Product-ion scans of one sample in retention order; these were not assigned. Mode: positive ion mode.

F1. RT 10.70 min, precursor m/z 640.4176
strong (>30%): 640.4135
medium (5-30%): 175.1297 226.9547 227.1206 243.1254 256.2324 270.9662 271.1465 283.2541 283.2843 286.9744 294.9491 297.2780 350.9287 361.1510 362.9347 429.2822 453.3593 572.2829 576.4232 637.3613 637.4406

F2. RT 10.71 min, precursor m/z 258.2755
strong (>30%): 100.0755 159.0070 239.1539 256.2672 256.3047 258.2778

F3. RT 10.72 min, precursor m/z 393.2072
strong (>30%): 393.2091
medium (5-30%): 158.9636 169.0954 171.1019 207.1070 226.9426 230.1658 256.9620 311.1344 325.0485 347.2541 349.2746 351.2488 368.2618 390.2639 391.1902 391.2672

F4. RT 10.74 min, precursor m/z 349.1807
strong (>30%): 349.1827
medium (5-30%): 304.2840 336.1211 347.1585

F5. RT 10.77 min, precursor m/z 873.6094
strong (>30%): 226.9526 441.2955 455.3141
medium (5-30%): 133.0865 227.9501 265.9636 276.9349 315.1566 329.1764 362.9203 370.3388 409.2726 438.5072 439.5007 441.9259 442.2946 443.3021 456.3227 457.2647 457.3268 465.6800 566.8904

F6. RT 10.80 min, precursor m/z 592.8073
strong (>30%): 157.0781 158.9668 173.0851 184.8883 205.9294 229.9945 272.0883 320.8556 325.2112 385.1707 430.9464 455.3125 456.8418 457.3311 478.5382 525.2877 528.3796 543.3763 547.2655 550.5914 590.4149 590.6248

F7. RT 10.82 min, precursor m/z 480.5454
strong (>30%): 441.2979 480.5482
medium (5-30%): 141.1616 158.9619 173.0160 217.1102 226.9510 284.3273 372.1689 413.2736 437.4988 442.3000 460.2039 465.5136 477.2672 477.5456 478.1656
weak (<5%): 184.8946 189.9160 277.1045 436.3298 477.3455

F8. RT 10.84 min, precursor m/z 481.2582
strong (>30%): 441.2952 481.2601
medium (5-30%): 149.0292 155.0811 226.2545 226.9526 228.2768 254.2831 275.1694 308.1859 311.9780 346.1539 402.2412 408.2109 415.2338 436.7286 438.5148 442.3005 443.2958 444.3398 445.7632 478.2520

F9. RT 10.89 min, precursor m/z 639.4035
strong (>30%): 639.4093
medium (5-30%): 111.0449 129.9864 158.9670 162.0560 175.1511 224.8828 226.9518 243.1785 259.1114 261.0179 272.1999 326.8751 375.1891 416.2938 430.9132 505.0494 505.7519 542.9309 552.4188 569.3127 570.3441

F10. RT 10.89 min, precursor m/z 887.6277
strong (>30%): 455.3131
medium (5-30%): 107.9667 226.9522 277.0716 329.2363 330.1759 357.0029 379.9464 430.9206 456.3156 457.3246 480.5517 494.5618 498.9071 505.0628 609.2825 616.8569 729.5201 785.8297 820.7341 822.6796 884.8374

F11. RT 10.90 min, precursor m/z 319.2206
strong (>30%): 49.0122 160.1132 184.8884 220.8802 252.8748 260.8794 317.1212 317.2085
medium (5-30%): 186.8890 245.0752 253.1451 253.8835 279.2189 317.1678

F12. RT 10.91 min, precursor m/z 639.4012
strong (>30%): 639.4056
medium (5-30%): 94.0698 129.9846 158.9619 175.0324 226.9531 228.9550 243.1286 245.1154 320.9072 346.1616 370.9488 388.8310 420.2744 432.9355 485.2968 569.3121 607.4164 608.3782 636.1450 636.4321 637.3698

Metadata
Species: Cyanobacteria
MS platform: maXis
Preparation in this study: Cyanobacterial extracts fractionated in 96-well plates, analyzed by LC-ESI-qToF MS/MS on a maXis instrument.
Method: LC-ESI-qToF MS/MS, maXis
Study: Cyanobacteria
Repository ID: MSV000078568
